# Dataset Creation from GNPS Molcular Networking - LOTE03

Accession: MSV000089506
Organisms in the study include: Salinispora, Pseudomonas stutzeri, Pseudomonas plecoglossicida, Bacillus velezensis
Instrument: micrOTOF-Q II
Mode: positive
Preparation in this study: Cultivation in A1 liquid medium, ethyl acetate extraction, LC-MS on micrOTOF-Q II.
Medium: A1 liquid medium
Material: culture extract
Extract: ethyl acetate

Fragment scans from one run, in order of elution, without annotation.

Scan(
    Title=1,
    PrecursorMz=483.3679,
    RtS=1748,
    peakList=[(91.047, 17), (103.052, 14), (105.066, 31), (107.052, 32), (121.062, 29), (133.080, 12), (135.082, 10), (267.157, 15), (283.178, 19), (285.165, 6), (287.231, 10), (289.213, 12), (291.232, 100), (335.259, 82), (343.213, 56), (465.371, 9), (469.348, 36), (481.405, 7)]
)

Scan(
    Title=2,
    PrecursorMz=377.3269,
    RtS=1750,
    peakList=[(107.048, 14), (255.228, 9), (264.213, 10), (283.167, 15), (291.253, 17), (297.836, 8), (299.241, 49), (300.228, 19), (329.163, 10), (333.199, 8), (333.311, 11), (338.275, 10), (343.301, 8), (360.234, 17), (361.204, 11), (362.254, 18), (374.296, 9), (375.288, 100)]
)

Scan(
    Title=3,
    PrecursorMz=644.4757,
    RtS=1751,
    peakList=[(105.062, 29), (117.088, 16), (287.247, 80), (291.222, 25), (303.259, 17), (309.180, 15), (343.278, 16), (395.276, 18), (433.345, 18), (459.280, 21), (493.356, 17), (499.334, 18), (625.496, 39), (627.453, 22), (628.430, 25), (641.549, 41), (642.503, 90), (644.472, 100)]
)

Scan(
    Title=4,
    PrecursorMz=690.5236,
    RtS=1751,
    peakList=[(291.216, 7), (335.245, 4), (337.231, 5), (355.211, 8), (479.324, 4), (481.347, 18), (482.349, 7), (539.393, 8), (549.482, 100), (550.489, 40), (551.494, 25), (552.504, 8), (557.397, 7), (673.475, 11), (674.502, 4), (675.476, 4), (687.473, 5), (688.486, 19)]
)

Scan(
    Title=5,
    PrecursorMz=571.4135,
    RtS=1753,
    peakList=[(121.065, 27), (133.086, 20), (135.073, 24), (277.218, 20), (291.230, 100), (292.233, 31), (305.238, 22), (311.192, 19), (315.183, 18), (335.262, 44), (355.209, 41), (371.234, 46), (372.223, 18), (423.306, 18), (481.352, 45), (527.399, 25), (557.394, 40), (569.330, 18)]
)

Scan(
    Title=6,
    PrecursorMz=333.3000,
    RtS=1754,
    peakList=[(91.043, 53), (106.056, 80), (109.114, 84), (114.946, 31), (135.122, 35), (151.097, 45), (253.226, 29), (260.135, 24), (303.829, 15), (303.987, 15), (313.256, 45), (314.242, 53), (316.321, 15), (317.313, 56), (320.169, 42), (329.707, 47), (331.242, 100), (331.696, 24)]
)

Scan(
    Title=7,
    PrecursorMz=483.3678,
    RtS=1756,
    peakList=[(91.048, 14), (103.049, 13), (105.064, 34), (107.052, 26), (121.064, 39), (135.078, 12), (267.157, 18), (283.169, 16), (291.235, 100), (335.252, 55), (343.211, 47), (411.330, 12), (429.329, 22), (430.334, 12), (447.350, 14), (469.359, 18), (481.302, 17), (481.415, 12)]
)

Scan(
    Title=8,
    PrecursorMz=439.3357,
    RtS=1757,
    peakList=[(91.052, 11), (93.067, 3), (103.047, 9), (105.068, 14), (107.047, 17), (119.047, 8), (121.062, 16), (135.083, 5), (165.097, 4), (281.168, 3), (287.240, 5), (291.231, 100), (299.182, 34), (305.241, 4), (384.332, 2), (422.346, 3), (425.315, 5), (437.316, 12)]
)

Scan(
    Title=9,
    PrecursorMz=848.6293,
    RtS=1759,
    peakList=[(103.078, 45), (133.082, 57), (274.195, 61), (291.221, 53), (293.151, 48), (307.119, 47), (330.155, 54), (380.377, 50), (500.310, 50), (519.416, 44), (577.481, 60), (588.394, 43), (613.408, 43), (635.380, 64), (650.749, 55), (735.428, 100), (832.631, 61), (833.623, 97)]
)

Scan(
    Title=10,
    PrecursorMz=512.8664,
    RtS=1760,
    peakList=[(101.051, 28), (111.059, 30), (133.086, 24), (271.162, 23), (283.172, 26), (291.224, 35), (326.315, 22), (327.213, 35), (358.260, 24), (371.194, 31), (395.318, 31), (396.285, 35), (429.332, 26), (465.413, 35), (494.522, 28), (495.349, 37), (510.373, 34), (510.531, 100)]
)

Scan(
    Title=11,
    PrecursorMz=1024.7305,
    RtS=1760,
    peakList=[(253.099, 4), (285.278, 5), (316.137, 4), (360.253, 4), (378.239, 5), (402.076, 5), (423.315, 6), (492.297, 5), (496.404, 5), (516.130, 4), (532.293, 4), (539.512, 4), (540.352, 5), (551.531, 8), (628.361, 4), (714.540, 5), (1016.337, 5), (1024.728, 100)]
)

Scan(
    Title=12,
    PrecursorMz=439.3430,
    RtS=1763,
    peakList=[(91.045, 19), (103.049, 12), (105.064, 17), (107.047, 10), (115.054, 3), (119.056, 7), (121.062, 15), (287.238, 5), (291.232, 100), (292.225, 4), (299.185, 55), (305.247, 19), (323.224, 3), (349.284, 3), (423.318, 3), (424.420, 3), (425.327, 4), (437.341, 13)]
)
